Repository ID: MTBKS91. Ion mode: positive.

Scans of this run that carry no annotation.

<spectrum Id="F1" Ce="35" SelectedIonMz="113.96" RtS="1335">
<productMz>57.02 68.04 70.14 70.97 71.96 72.95 79.02 85.07 86.05 87.01 92.63 93.53 94.99 96.06 97.02 99.14 101.71 102.62</productMz>
<rel>2 6 2 5 12 12 3 5 21 2 33 100 26 22 8 2 5 7</rel>
</spectrum>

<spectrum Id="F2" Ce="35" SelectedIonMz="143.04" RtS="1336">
<productMz>98.01 101.93 119.98 125.03</productMz>
<rel>2 100 7 6</rel>
</spectrum>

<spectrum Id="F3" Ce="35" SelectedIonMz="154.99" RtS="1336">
<productMz>109.17 113.90 126.13 127.02 136.07 137.07</productMz>
<rel>2 100 2 4 3 7</rel>
</spectrum>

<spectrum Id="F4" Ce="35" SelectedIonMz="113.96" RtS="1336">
<productMz>68.03 69.01 71.01 71.96 73.04 79.13 85.06 85.99 87.08 92.59 93.57 95.00 96.02 97.04 101.61 102.49 103.11 104.37</productMz>
<rel>5 3 9 15 15 3 11 29 14 36 100 33 27 13 6 6 3 2</rel>
</spectrum>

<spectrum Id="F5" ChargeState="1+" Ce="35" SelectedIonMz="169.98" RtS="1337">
<productMz>109.17 112.03 123.17 124.11 125.18 127.31 128.14 128.97 138.00 141.90 147.02 151.08 152.07 153.15 155.93</productMz>
<rel>2 46 2 2 1 3 12 100 2 48 1 8 6 1 4</rel>
</spectrum>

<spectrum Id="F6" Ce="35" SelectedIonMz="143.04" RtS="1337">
<productMz>97.15 98.04 101.96 115.02 120.01 124.17 125.04</productMz>
<rel>1 2 100 1 7 1 7</rel>
</spectrum>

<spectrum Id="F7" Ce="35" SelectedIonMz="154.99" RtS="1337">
<productMz>95.17 109.15 111.09 113.89 126.11 127.03 131.90 135.96 137.03</productMz>
<rel>1 3 1 100 2 5 1 3 8</rel>
</spectrum>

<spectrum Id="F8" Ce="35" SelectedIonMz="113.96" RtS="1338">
<productMz>68.02 69.05 70.02 70.96 72.04 72.96 79.08 85.08 86.00 87.04 92.55 93.60 95.05 96.01 96.96 101.39 102.39 104.56</productMz>
<rel>4 4 5 8 13 17 5 11 42 6 42 100 41 39 16 5 10 4</rel>
</spectrum>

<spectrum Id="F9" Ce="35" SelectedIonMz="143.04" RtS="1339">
<productMz>97.15 98.02 101.95 115.00 119.99 125.00</productMz>
<rel>1 3 100 1 7 7</rel>
</spectrum>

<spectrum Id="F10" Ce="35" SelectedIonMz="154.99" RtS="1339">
<productMz>95.14 109.15 111.08 114.02 126.06 127.00 136.02 137.04</productMz>
<rel>1 3 1 100 1 4 3 7</rel>
</spectrum>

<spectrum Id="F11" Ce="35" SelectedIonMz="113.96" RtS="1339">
<productMz>68.05 68.98 69.99 71.06 72.00 73.04 79.10 83.01 85.00 85.96 87.04 92.57 93.59 95.14 96.01 97.00 101.69 102.64</productMz>
<rel>6 5 3 12 19 18 4 3 13 37 24 39 100 47 40 15 12 12</rel>
</spectrum>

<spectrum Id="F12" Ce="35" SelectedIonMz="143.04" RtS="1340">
<productMz>97.11 98.01 102.06 113.96 115.01 120.01 121.56 124.05 125.02</productMz>
<rel>1 4 100 2 2 7 1 1 8</rel>
</spectrum>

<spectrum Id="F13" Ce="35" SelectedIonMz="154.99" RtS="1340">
<productMz>95.11 109.18 110.14 111.13 112.13 113.91 126.10 127.05 136.10 137.09</productMz>
<rel>1 3 1 1 1 100 2 4 3 9</rel>
</spectrum>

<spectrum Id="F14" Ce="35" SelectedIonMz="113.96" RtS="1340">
<productMz>56.94 67.14 67.97 69.98 70.94 72.01 73.06 84.99 86.09 87.00 92.54 93.54 95.00 96.09 97.02 101.53 102.58 104.74</productMz>
<rel>2 3 5 4 16 17 18 11 31 21 43 100 39 32 20 8 7 4</rel>
</spectrum>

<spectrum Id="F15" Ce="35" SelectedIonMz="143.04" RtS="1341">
<productMz>97.13 97.99 102.03 114.13 115.04 119.98 125.00</productMz>
<rel>1 4 100 1 2 7 8</rel>
</spectrum>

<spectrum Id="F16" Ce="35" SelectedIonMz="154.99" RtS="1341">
<productMz>109.10 111.17 112.16 113.89 126.08 126.98 136.04 137.04</productMz>
<rel>3 1 1 100 2 4 3 8</rel>
</spectrum>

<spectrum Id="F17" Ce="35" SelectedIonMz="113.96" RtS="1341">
<productMz>57.04 68.11 69.03 71.06 72.01 73.00 78.99 82.99 85.07 86.17 87.03 92.59 93.49 94.99 96.07 97.05 101.48 102.60</productMz>
<rel>3 6 4 17 18 18 5 3 10 36 28 43 100 50 48 17 6 11</rel>
</spectrum>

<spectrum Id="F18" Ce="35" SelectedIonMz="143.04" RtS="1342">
<productMz>97.15 98.03 101.91 115.04 119.96 121.53 124.11 125.03</productMz>
<rel>1 3 100 1 8 1 1 9</rel>
</spectrum>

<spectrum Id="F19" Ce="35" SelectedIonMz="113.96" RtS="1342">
<productMz>67.06 67.96 68.96 70.11 71.03 71.98 72.99 84.04 85.05 86.01 87.06 92.57 93.56 95.02 95.98 97.07 101.46 102.47</productMz>
<rel>4 7 7 4 18 29 23 4 17 50 36 40 100 60 44 23 5 8</rel>
</spectrum>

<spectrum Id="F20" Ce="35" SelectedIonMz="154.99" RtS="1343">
<productMz>95.24 99.10 109.16 111.13 112.20 113.92 126.07 127.02 136.06 137.04</productMz>
<rel>1 1 3 1 1 100 2 5 3 9</rel>
</spectrum>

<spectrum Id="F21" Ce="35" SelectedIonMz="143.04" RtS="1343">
<productMz>97.15 98.04 101.91 115.01 120.01 124.17 125.00</productMz>
<rel>2 3 100 1 7 1 8</rel>
</spectrum>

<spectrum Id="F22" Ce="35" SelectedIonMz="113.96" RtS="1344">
<productMz>57.02 67.97 69.05 71.06 72.05 73.08 78.96 84.96 86.01 87.12 92.48 93.41 94.08 95.04 96.05 97.03 101.49 102.54</productMz>
<rel>5 8 7 18 28 27 7 19 58 15 62 100 11 58 49 20 11 6</rel>
</spectrum>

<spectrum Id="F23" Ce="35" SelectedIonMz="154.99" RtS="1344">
<productMz>95.17 109.18 111.04 114.01 126.16 127.05 136.09 137.08</productMz>
<rel>1 3 1 100 2 4 3 9</rel>
</spectrum>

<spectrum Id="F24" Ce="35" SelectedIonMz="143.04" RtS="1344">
<productMz>97.15 98.00 101.98 114.03 115.03 120.00 121.51 124.11 124.99</productMz>
<rel>2 4 100 1 2 7 1 1 10</rel>
</spectrum>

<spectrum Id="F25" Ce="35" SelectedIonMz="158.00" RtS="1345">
<productMz>95.00 96.98 102.13 106.99 111.13 112.15 114.09 115.02 116.90 129.05 130.08 139.07 140.04 140.99</productMz>
<rel>3 10 5 24 1 1 1 3 100 2 2 7 4 2</rel>
</spectrum>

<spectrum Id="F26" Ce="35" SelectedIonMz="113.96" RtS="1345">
<productMz>57.02 67.99 70.07 71.08 72.00 73.01 79.08 85.00 86.05 92.60 93.49 94.19 95.08 96.04 97.08 101.65 102.48 104.51</productMz>
<rel>5 9 6 16 23 26 6 14 54 63 100 8 53 63 17 10 11 5</rel>
</spectrum>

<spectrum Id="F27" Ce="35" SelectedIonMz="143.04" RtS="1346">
<productMz>97.12 98.00 102.02 114.00 115.02 119.99 121.56 124.02 125.01</productMz>
<rel>2 4 100 2 2 7 1 1 10</rel>
</spectrum>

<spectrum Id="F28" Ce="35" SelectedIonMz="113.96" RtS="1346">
<productMz>57.07 67.02 68.10 69.01 71.00 72.06 72.98 79.18 85.04 86.06 86.99 92.43 93.50 95.06 96.12 97.06 101.62 102.57</productMz>
<rel>5 4 5 5 19 24 32 5 18 47 7 49 100 56 42 16 12 6</rel>
</spectrum>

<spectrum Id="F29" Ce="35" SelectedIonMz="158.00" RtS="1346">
<productMz>95.00 96.99 102.15 107.01 111.16 112.10 113.06 114.06 115.04 116.10 116.98 129.08 130.06 139.09 140.05 141.06</productMz>
<rel>3 8 6 26 1 1 1 2 2 6 100 2 2 9 5 2</rel>
</spectrum>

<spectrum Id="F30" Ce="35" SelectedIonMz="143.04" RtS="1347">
<productMz>97.15 98.04 102.00 114.03 115.01 119.99 121.57 124.27 125.04</productMz>
<rel>2 4 100 1 1 7 1 2 10</rel>
</spectrum>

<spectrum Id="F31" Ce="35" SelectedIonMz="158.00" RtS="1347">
<productMz>94.92 96.97 102.11 107.00 111.13 112.09 113.05 114.04 115.02 116.11 116.99 129.06 130.05 139.11 140.08 141.05</productMz>
<rel>3 18 6 27 1 1 1 2 5 7 100 2 2 9 5 2</rel>
</spectrum>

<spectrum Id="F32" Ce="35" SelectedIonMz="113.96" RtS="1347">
<productMz>56.97 68.06 69.00 70.98 71.95 72.95 79.13 82.87 85.13 86.05 86.97 92.51 93.63 95.09 95.97 97.02 101.35 102.45</productMz>
<rel>6 11 5 20 28 33 5 5 23 58 41 57 100 79 59 35 18 8</rel>
</spectrum>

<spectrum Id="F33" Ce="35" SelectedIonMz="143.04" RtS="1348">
<productMz>97.14 98.03 101.96 114.10 115.02 120.02 121.61 124.19 125.03</productMz>
<rel>2 4 100 1 2 7 1 2 11</rel>
</spectrum>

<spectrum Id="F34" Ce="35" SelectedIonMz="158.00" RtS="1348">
<productMz>94.99 97.00 102.14 107.00 111.14 112.13 113.08 114.07 115.09 116.88 129.07 130.08 139.03 140.00 141.05</productMz>
<rel>3 7 6 25 2 1 1 1 2 100 2 2 8 5 2</rel>
</spectrum>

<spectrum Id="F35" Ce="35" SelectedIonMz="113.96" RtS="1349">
<productMz>67.07 68.16 69.00 69.94 70.99 72.03 73.05 79.12 85.06 85.96 86.94 92.51 93.51 94.98 96.09 96.98 101.59 102.70</productMz>
<rel>8 15 7 10 26 29 49 10 27 72 33 87 98 100 78 33 9 8</rel>
</spectrum>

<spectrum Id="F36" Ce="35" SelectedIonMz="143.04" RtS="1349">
<productMz>97.12 98.01 101.95 114.01 115.00 119.97 121.55 124.05 125.00</productMz>
<rel>2 5 100 1 2 7 1 1 12</rel>
</spectrum>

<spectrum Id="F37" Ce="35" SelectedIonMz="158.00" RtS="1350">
<productMz>95.00 96.98 102.17 106.96 111.07 113.05 114.07 115.01 116.89 117.93 129.07 130.01 139.01 140.05 141.04</productMz>
<rel>3 15 5 25 1 1 2 4 100 1 2 1 7 4 2</rel>
</spectrum>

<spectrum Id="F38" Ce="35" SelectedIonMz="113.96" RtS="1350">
<productMz>67.01 68.12 69.05 71.02 71.97 72.98 78.91 83.14 85.07 85.98 87.12 92.48 93.54 95.06 96.05 96.99 101.60 102.42</productMz>
<rel>4 9 9 24 33 40 8 5 24 71 8 78 100 76 64 23 13 9</rel>
</spectrum>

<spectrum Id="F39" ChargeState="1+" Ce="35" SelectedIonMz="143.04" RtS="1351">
<productMz>97.23 98.03 102.01 114.05 115.02 120.01 121.55 124.13 125.00</productMz>
<rel>2 5 100 2 2 7 1 2 12</rel>
</spectrum>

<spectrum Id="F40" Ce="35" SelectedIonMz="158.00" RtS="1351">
<productMz>94.99 96.97 102.18 107.01 111.14 112.18 113.03 114.08 115.00 116.20 116.97 117.99 129.00 130.03 139.04 140.10 141.05</productMz>
<rel>3 20 6 26 1 1 1 2 5 7 100 1 2 2 10 5 3</rel>
</spectrum>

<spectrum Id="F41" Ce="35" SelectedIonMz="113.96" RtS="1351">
<productMz>57.02 68.06 69.03 71.11 72.06 73.00 78.86 84.15 85.16 86.05 86.98 92.60 93.47 94.96 96.09 97.06 101.43 102.49</productMz>
<rel>5 15 8 23 24 47 7 7 33 74 54 78 95 100 70 34 9 11</rel>
</spectrum>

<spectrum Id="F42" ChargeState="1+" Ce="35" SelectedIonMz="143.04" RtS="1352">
<productMz>97.11 97.99 101.96 114.04 115.02 119.98 121.55 124.17 124.98</productMz>
<rel>3 5 100 1 2 7 1 2 12</rel>
</spectrum>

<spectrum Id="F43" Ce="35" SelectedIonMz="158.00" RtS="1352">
<productMz>95.03 96.99 102.11 106.98 111.06 112.07 113.08 114.08 115.08 116.92 129.09 130.03 139.06 140.08 141.04</productMz>
<rel>3 8 5 27 1 2 1 2 2 100 2 1 9 4 2</rel>
</spectrum>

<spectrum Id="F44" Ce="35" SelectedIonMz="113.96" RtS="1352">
<productMz>57.00 68.00 69.07 70.14 71.13 72.02 72.99 79.06 85.11 86.02 87.09 92.51 93.60 95.08 95.96 97.02 101.49 104.47</productMz>
<rel>7 9 7 6 26 35 43 9 25 68 22 70 100 86 70 22 10 6</rel>
</spectrum>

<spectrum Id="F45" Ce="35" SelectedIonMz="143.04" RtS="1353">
<productMz>97.14 98.10 101.95 114.03 115.01 119.99 121.57 124.34 125.01</productMz>
<rel>2 5 100 1 2 7 1 3 12</rel>
</spectrum>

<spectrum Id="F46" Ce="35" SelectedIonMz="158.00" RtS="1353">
<productMz>94.96 96.98 102.10 107.00 111.19 112.07 113.06 114.02 115.00 116.86 129.12 130.08 139.06 140.04 141.10</productMz>
<rel>3 14 6 27 1 1 1 2 4 100 2 1 9 5 2</rel>
</spectrum>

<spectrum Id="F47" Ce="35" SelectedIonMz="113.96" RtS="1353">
<productMz>67.10 68.07 68.97 70.03 71.11 71.96 72.93 79.02 85.00 85.98 87.15 92.55 93.55 95.07 96.00 97.13 101.51 102.61</productMz>
<rel>7 12 12 6 27 30 51 6 30 83 43 88 87 100 83 48 13 7</rel>
</spectrum>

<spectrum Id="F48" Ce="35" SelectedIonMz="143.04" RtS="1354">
<productMz>97.14 98.05 101.93 113.99 115.05 120.01 121.56 124.11 125.07</productMz>
<rel>2 5 100 1 2 8 2 2 14</rel>
</spectrum>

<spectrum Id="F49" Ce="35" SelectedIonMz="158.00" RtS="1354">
<productMz>95.00 96.99 102.09 107.01 111.10 112.15 112.99 114.05 115.01 116.87 129.05 130.04 139.04 140.03 141.09</productMz>
<rel>3 11 6 26 1 1 1 2 3 100 2 2 9 5 2</rel>
</spectrum>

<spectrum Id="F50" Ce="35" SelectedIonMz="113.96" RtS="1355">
<productMz>56.91 67.98 68.99 71.00 71.98 72.94 79.18 85.07 86.08 86.97 92.48 93.57 95.05 95.98 96.98 101.34 102.33 104.23</productMz>
<rel>6 10 10 23 42 42 6 36 73 89 65 68 100 69 61 12 9 7</rel>
</spectrum>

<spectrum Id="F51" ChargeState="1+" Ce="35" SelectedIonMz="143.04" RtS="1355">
<productMz>97.17 98.04 102.07 114.18 115.07 120.01 121.53 124.21 125.05</productMz>
<rel>2 6 100 2 2 7 2 2 15</rel>
</spectrum>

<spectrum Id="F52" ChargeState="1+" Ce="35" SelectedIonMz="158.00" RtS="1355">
<productMz>95.00 96.95 102.13 106.97 111.08 112.14 113.04 114.10 115.07 116.10 116.98 117.99 129.08 130.08 139.01 140.12 141.09</productMz>
<rel>3 22 6 27 1 1 1 2 6 5 100 1 1 2 9 5 2</rel>
</spectrum>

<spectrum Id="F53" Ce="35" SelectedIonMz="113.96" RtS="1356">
<productMz>56.91 67.10 68.02 69.09 71.09 72.06 73.08 78.90 85.02 86.11 92.54 93.48 95.00 96.03 97.06 101.60 102.63 104.72</productMz>
<rel>6 6 13 6 31 41 36 6 22 68 67 100 90 68 25 11 7 8</rel>
</spectrum>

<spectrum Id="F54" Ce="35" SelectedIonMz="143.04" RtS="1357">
<productMz>97.14 98.02 101.95 114.08 115.01 119.98 121.60 124.20 125.07</productMz>
<rel>3 5 100 1 2 7 2 2 14</rel>
</spectrum>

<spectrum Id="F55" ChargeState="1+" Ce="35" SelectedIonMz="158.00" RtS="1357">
<productMz>95.01 96.95 102.12 106.98 111.11 112.09 113.02 113.99 114.99 116.87 129.07 130.05 139.06 140.06 141.05</productMz>
<rel>3 14 6 25 1 1 1 2 4 100 2 2 9 4 2</rel>
</spectrum>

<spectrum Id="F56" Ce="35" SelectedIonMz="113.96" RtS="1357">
<productMz>56.98 67.99 69.00 70.97 71.96 72.96 78.99 85.05 86.00 86.91 92.54 93.61 95.06 95.97 97.00 101.40 102.48 104.52</productMz>
<rel>7 13 7 33 37 50 11 21 86 17 73 91 100 76 18 14 8 6</rel>
</spectrum>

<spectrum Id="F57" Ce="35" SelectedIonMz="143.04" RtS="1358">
<productMz>97.21 98.08 102.02 114.06 115.03 120.01 121.55 124.15 125.01</productMz>
<rel>3 6 100 2 2 7 2 2 15</rel>
</spectrum>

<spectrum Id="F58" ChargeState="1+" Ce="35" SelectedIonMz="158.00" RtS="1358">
<productMz>95.05 96.99 102.13 106.99 111.12 112.10 113.07 114.02 115.01 116.16 116.98 129.04 130.02 139.05 140.04 141.15</productMz>
<rel>3 15 6 27 2 1 1 2 4 5 100 2 2 10 5 2</rel>
</spectrum>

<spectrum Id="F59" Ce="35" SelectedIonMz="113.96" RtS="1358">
<productMz>57.03 67.99 68.95 70.07 71.04 72.05 73.02 79.12 85.03 86.09 86.96 92.48 93.55 95.10 96.09 96.98 101.72 102.49</productMz>
<rel>5 7 9 8 25 36 49 7 31 70 53 63 75 100 68 46 11 6</rel>
</spectrum>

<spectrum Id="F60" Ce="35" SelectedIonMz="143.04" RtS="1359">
<productMz>97.16 97.99 101.95 114.04 114.99 119.94 121.57 124.07 124.97</productMz>
<rel>3 6 100 1 2 7 2 2 15</rel>
</spectrum>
